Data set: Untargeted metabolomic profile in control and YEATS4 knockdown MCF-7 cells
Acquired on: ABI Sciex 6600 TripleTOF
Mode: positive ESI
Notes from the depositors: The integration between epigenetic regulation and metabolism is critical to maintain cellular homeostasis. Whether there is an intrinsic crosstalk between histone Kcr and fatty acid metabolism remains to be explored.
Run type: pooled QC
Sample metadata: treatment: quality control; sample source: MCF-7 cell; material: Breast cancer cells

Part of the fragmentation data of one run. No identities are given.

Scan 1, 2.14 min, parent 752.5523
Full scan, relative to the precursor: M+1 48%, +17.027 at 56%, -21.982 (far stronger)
Major [>30%]: 184.080, 746.607, 752.560 | Moderate [10-30%]: 611.525 | Minor [<10%]: 693.481

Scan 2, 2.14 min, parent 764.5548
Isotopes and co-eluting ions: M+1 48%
Major [>30%]: 184.080, 758.606 | Moderate [10-30%]: 623.535

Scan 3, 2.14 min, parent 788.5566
Major [>30%]: 184.080, 623.531 | Moderate [10-30%]: 185.082 | Minor [<10%]: 186.085, 647.533

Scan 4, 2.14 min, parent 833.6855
Major [>30%]: 184.078, 788.644 | Minor [<10%]: 185.080, 186.080

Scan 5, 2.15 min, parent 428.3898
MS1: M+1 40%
Major [>30%]: 85.032 | Moderate [10-30%]: 60.082, 369.325 | Minor [<10%]: 99.122, 127.902, 144.111, 145.086, 147.075, 149.132, 151.964, 190.174, 207.046, 211.812, 214.969, 219.072, 225.910, 267.273, 317.136

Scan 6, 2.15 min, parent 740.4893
Major [>30%]: 599.527 | Minor [<10%]: 313.286

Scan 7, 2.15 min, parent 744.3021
Major [>30%]: 184.080 | Minor [<10%]: 603.560

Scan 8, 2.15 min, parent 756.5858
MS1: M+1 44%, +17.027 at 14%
Major [>30%]: 184.080, 756.586 | Minor [<10%]: 744.588

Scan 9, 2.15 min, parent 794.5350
Major [>30%]: 184.080, 758.601

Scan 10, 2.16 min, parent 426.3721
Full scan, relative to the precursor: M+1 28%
Major [>30%]: 85.033 | Moderate [10-30%]: 60.083, 205.015, 367.294 | Minor [<10%]: 71.083, 97.012, 106.002, 124.883, 125.025, 135.092, 144.111, 213.110, 239.277, 241.827, 243.974, 253.885, 269.179, 283.198

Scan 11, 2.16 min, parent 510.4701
Major [>30%]: 85.029, 510.471 | Moderate [10-30%]: 144.111, 311.237, 426.387, 451.405 | Minor [<10%]: 60.081, 71.082, 119.892, 121.102, 177.004, 180.985, 195.183, 269.245, 283.200, 303.755, 338.973, 349.352

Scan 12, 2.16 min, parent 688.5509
Major [>30%]: 547.495 | Moderate [10-30%]: 184.080 | Minor [<10%]: 237.236, 510.465

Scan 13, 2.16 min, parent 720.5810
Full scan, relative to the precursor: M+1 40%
Major [>30%]: 184.080, 720.583 | Minor [<10%]: 185.080

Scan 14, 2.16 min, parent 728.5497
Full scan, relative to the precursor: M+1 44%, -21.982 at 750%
Major [>30%]: 184.080, 720.583, 728.558 | Minor [<10%]: 669.477

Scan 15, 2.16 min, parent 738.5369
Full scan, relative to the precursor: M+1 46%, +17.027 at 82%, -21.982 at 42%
Major [>30%]: 597.513 | Minor [<10%]: 311.272, 738.538

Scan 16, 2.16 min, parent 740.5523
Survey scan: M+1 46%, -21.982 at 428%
Major [>30%]: 597.516, 599.531 | Moderate [10-30%]: 740.544 | Minor [<10%]: 313.284

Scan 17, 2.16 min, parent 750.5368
Major [>30%]: 184.080, 746.599 | Minor [<10%]: 609.520

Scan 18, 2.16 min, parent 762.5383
Major [>30%]: 184.078 | Moderate [10-30%]: 185.080, 186.083, 621.511

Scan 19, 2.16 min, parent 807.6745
Major [>30%]: 184.080, 762.620 | Moderate [10-30%]: 621.504 | Minor [<10%]: 185.080, 186.081

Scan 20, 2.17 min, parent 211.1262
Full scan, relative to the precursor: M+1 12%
Major [>30%]: 81.048, 122.075 | Moderate [10-30%]: 139.110, 149.086, 165.121, 211.125 | Minor [<10%]: 43.003, 47.000, 59.059, 99.969, 107.067, 110.072, 111.872, 123.061, 124.091, 133.992, 164.124, 169.080

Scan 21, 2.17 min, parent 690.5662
Major [>30%]: 184.082, 549.516 | Moderate [10-30%]: 690.568 | Minor [<10%]: 547.502

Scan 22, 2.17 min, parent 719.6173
Major [>30%]: 184.080 | Moderate [10-30%]: 185.082

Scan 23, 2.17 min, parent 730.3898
Major [>30%]: 184.082

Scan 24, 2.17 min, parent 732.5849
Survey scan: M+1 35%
Major [>30%]: 184.089 | Minor [<10%]: 730.574

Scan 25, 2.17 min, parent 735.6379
Major [>30%]: 184.082, 732.584 | Minor [<10%]: 185.084, 186.081

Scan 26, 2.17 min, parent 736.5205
Major [>30%]: 184.080, 185.080, 595.498 | Moderate [10-30%]: 186.081 | Minor [<10%]: 311.270

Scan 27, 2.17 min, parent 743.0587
Major [>30%]: 184.078, 595.501, 601.539, 602.546, 736.611 | Minor [<10%]: 86.103, 162.963, 185.084, 186.085, 311.272, 476.335, 600.523, 683.469, 684.436, 695.496, 730.604, 732.588, 733.589

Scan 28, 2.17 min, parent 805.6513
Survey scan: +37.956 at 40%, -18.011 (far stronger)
Major [>30%]: 184.080, 805.646 | Moderate [10-30%]: 601.549, 602.536, 651.552 | Minor [<10%]: 185.088, 234.043, 284.702, 455.274, 664.552, 683.473, 684.491, 732.565, 742.557, 743.584, 746.511, 754.569, 787.594

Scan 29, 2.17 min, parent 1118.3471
Major [>30%]: 1118.357 | Moderate [10-30%]: 752.556, 805.594 | Minor [<10%]: 103.123, 184.080, 185.999, 196.913, 198.076, 198.882, 211.053, 562.560, 623.289, 730.570, 732.584, 733.589, 754.573, 806.608, 1039.176

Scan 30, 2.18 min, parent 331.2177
Major [>30%]: 97.013, 210.199, 225.146, 251.164, 268.186, 286.195 | Moderate [10-30%]: 45.020, 69.068, 76.019, 81.072, 87.033, 88.025, 95.085, 98.992, 113.046, 132.019, 269.174, 314.202

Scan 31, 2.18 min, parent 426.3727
Major [>30%]: 85.033, 426.373 | Moderate [10-30%]: 60.083 | Minor [<10%]: 44.052, 51.923, 69.045, 81.069, 83.085, 97.101, 109.101, 111.087, 137.046, 138.023, 144.102, 157.050, 210.193, 269.174, 367.302

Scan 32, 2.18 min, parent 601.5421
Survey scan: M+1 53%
Major [>30%]: 426.381, 601.539 | Moderate [10-30%]: 78.037, 85.029, 95.087, 109.104, 135.115, 265.259, 553.983 | Minor [<10%]: 67.059, 81.057, 93.075, 97.101, 107.090, 121.098, 125.093, 137.142, 151.152

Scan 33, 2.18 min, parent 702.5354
Major [>30%]: 184.080, 702.537 | Minor [<10%]: 561.513

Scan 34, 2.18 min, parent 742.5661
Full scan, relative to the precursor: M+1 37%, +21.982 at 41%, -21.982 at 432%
Major [>30%]: 184.082, 730.574 | Moderate [10-30%]: 601.546

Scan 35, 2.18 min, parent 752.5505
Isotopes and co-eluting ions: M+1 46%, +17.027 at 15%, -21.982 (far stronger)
Major [>30%]: 752.556 | Moderate [10-30%]: 601.549, 693.473 | Minor [<10%]: 86.098, 146.984, 184.080, 478.346, 547.489, 569.477, 611.521, 683.433, 742.565, 750.237

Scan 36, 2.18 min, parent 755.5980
Major [>30%]: 184.080, 696.486, 752.548 | Moderate [10-30%]: 86.100, 146.988, 550.512, 572.496, 695.496 | Minor [<10%]: 185.082, 571.492, 614.562, 693.462

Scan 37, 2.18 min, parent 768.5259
Major [>30%]: 627.563, 755.573 | Moderate [10-30%]: 709.460 | Minor [<10%]: 184.082, 341.324, 572.480, 625.554, 626.545, 696.493

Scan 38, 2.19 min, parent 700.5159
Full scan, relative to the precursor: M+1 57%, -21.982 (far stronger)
Major [>30%]: 184.078, 700.524 | Moderate [10-30%]: 517.459, 641.443 | Minor [<10%]: 86.096, 146.986, 245.022, 311.282, 317.079, 390.304, 472.307, 493.260, 495.473, 559.494, 651.979

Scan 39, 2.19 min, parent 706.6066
Major [>30%]: 184.080

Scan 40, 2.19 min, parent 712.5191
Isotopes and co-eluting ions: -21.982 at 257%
Major [>30%]: 184.080, 706.570 | Moderate [10-30%]: 571.492

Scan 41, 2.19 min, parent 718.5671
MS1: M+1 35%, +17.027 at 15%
Major [>30%]: 184.080, 718.567 | Minor [<10%]: 577.538

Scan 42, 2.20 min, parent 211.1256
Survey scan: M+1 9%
Major [>30%]: 81.045 | Moderate [10-30%]: 122.073, 139.104, 165.121, 211.129 | Minor [<10%]: 59.066, 99.056, 107.069, 123.083, 124.096, 149.093, 150.097, 169.087

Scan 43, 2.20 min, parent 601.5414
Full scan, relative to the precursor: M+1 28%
Major [>30%]: 81.050, 601.543 | Moderate [10-30%]: 42.910, 51.904, 95.089, 119.969, 120.935, 121.847, 122.073, 139.016, 144.967, 152.123, 165.123, 180.800, 187.203, 200.901, 211.127, 484.906

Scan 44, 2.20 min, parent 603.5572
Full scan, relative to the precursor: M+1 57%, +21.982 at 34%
Major [>30%]: 603.554 | Moderate [10-30%]: 265.262 | Minor [<10%]: 65.093, 67.058, 69.072, 81.068, 83.082, 83.881, 95.087, 97.113, 97.869, 100.121, 121.106, 216.118, 309.749, 549.892, 559.680, 601.550

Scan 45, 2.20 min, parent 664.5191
Major [>30%]: 184.078 | Moderate [10-30%]: 523.484, 603.554, 664.516 | Minor [<10%]: 86.098, 608.404

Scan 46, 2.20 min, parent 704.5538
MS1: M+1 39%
Major [>30%]: 184.082, 704.554

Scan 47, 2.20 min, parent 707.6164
Major [>30%]: 184.080, 704.554 | Minor [<10%]: 185.082

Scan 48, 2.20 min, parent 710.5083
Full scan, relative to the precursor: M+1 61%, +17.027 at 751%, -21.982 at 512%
Major [>30%]: 184.080, 707.568 | Minor [<10%]: 185.084, 569.475, 710.505

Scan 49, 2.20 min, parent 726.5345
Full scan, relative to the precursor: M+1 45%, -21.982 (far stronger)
Major [>30%]: 726.534 | Moderate [10-30%]: 667.457 | Minor [<10%]: 86.098, 146.985, 521.479, 543.465, 585.506

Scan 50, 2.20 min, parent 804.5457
Major [>30%]: 726.534 | Moderate [10-30%]: 184.076, 667.461 | Minor [<10%]: 543.465

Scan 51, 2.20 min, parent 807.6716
Major [>30%]: 184.080 | Minor [<10%]: 86.098, 804.578

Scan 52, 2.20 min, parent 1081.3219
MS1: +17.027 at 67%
Major [>30%]: 184.078, 704.550, 807.670 | Moderate [10-30%]: 706.555, 726.527, 1081.334 | Minor [<10%]: 162.800, 175.905, 189.845, 236.952, 258.230, 267.034, 279.197, 330.090, 338.725, 346.207, 354.345, 364.799

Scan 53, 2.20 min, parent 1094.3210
Major [>30%]: 87.075, 90.879, 97.885, 135.936, 161.195, 184.074, 256.143, 261.326, 277.804, 291.769, 303.761, 325.208, 329.710, 367.152, 369.280, 704.550, 1081.307, 1094.336

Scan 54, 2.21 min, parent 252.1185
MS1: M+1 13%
Major [>30%]: 136.066 | Minor [<10%]: 117.059, 119.038

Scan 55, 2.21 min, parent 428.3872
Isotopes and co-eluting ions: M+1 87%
Major [>30%]: 85.030, 136.066 | Moderate [10-30%]: 60.082, 86.031, 117.056, 144.107, 169.111, 224.110, 227.190, 369.314 | Minor [<10%]: 43.953, 52.041, 103.872, 116.892, 137.076, 196.074, 210.036, 242.151

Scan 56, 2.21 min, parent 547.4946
Major [>30%]: 547.492 | Moderate [10-30%]: 67.053, 237.233 | Minor [<10%]: 55.051, 69.075, 81.072, 83.089, 95.088, 107.095, 109.107, 121.109, 123.117, 125.140, 127.108, 135.117, 139.112, 149.139, 428.389

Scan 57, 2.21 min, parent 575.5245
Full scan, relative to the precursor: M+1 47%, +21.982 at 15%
Major [>30%]: 575.527 | Moderate [10-30%]: 83.087 | Minor [<10%]: 67.054, 69.072, 81.072, 85.069, 95.087, 97.108, 109.111, 121.106, 123.122, 135.120, 137.138, 149.136, 163.157, 237.231, 265.259, 547.489

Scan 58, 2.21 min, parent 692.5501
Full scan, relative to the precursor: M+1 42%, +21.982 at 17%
Major [>30%]: 184.080, 692.552

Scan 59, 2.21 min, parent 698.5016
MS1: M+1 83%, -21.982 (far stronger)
Major [>30%]: 184.082, 692.552 | Minor [<10%]: 698.505

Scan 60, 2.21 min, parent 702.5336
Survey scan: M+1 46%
Major [>30%]: 184.080, 561.514, 702.541

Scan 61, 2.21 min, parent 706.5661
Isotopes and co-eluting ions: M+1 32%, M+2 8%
Major [>30%]: 184.080, 706.566

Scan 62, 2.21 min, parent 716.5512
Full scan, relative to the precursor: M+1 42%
Major [>30%]: 575.527 | Moderate [10-30%]: 184.080, 706.566

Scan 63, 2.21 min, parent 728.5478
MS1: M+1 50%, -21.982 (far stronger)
Major [>30%]: 575.530, 728.550 | Moderate [10-30%]: 669.470 | Minor [<10%]: 184.080, 545.472, 587.524

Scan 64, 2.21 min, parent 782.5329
Major [>30%]: 184.080, 728.558 | Moderate [10-30%]: 262.058, 723.518 | Minor [<10%]: 523.502, 545.465, 587.537, 599.531, 641.557, 669.477, 700.501

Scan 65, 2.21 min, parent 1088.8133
Major [>30%]: 782.601 | Moderate [10-30%]: 184.076, 262.060 | Minor [<10%]: 448.772, 599.517, 641.557, 706.562, 723.544, 780.209, 1088.824

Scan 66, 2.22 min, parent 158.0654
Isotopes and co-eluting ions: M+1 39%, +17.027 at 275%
Major [>30%]: 130.069 | Moderate [10-30%]: 77.041, 103.060 | Minor [<10%]: 41.040, 42.003, 43.056, 44.026, 46.032, 47.065, 55.051, 61.004, 81.042, 98.979, 102.092, 117.059, 128.059, 131.060, 143.078

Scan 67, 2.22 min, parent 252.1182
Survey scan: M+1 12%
Major [>30%]: 136.066 | Minor [<10%]: 119.038

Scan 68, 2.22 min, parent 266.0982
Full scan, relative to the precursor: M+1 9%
Major [>30%]: 136.067 | Minor [<10%]: 103.043, 119.043, 266.100

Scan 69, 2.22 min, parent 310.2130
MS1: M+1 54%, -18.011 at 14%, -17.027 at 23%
Major [>30%]: 136.061, 137.102, 168.072, 180.073, 198.082, 236.146, 254.149, 310.209 | Moderate [10-30%]: 57.071, 60.044, 69.963, 78.989, 86.094, 87.073, 93.065, 101.056, 106.056, 129.058

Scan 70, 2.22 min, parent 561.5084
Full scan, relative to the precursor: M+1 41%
Major [>30%]: 71.088, 81.074, 111.121, 121.102, 124.077, 135.123, 141.979, 145.030, 195.005, 198.088, 208.178, 209.169, 215.763, 223.055, 237.227, 239.967, 244.134, 251.236

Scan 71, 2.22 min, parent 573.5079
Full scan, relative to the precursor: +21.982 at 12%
Major [>30%]: 573.502 | Moderate [10-30%]: 81.069, 121.103, 137.140, 163.149, 263.249, 314.192, 561.477 | Minor [<10%]: 51.065, 67.051, 70.951, 78.947, 95.088, 97.040, 107.086, 119.087, 119.969, 128.924

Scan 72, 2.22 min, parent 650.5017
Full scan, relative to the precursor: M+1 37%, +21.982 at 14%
Major [>30%]: 184.080 | Moderate [10-30%]: 509.481, 573.509, 650.505 | Minor [<10%]: 381.187, 466.409

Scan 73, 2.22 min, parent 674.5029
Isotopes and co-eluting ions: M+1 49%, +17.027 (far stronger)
Major [>30%]: 184.078 | Moderate [10-30%]: 533.476, 650.494, 674.505 | Minor [<10%]: 48.936, 54.068, 74.963, 89.066, 91.073, 103.943, 153.000, 158.804, 168.061, 195.009, 211.902, 228.153, 236.213, 290.175

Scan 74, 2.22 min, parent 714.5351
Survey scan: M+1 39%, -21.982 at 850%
Major [>30%]: 573.509 | Moderate [10-30%]: 714.537 | Minor [<10%]: 655.453
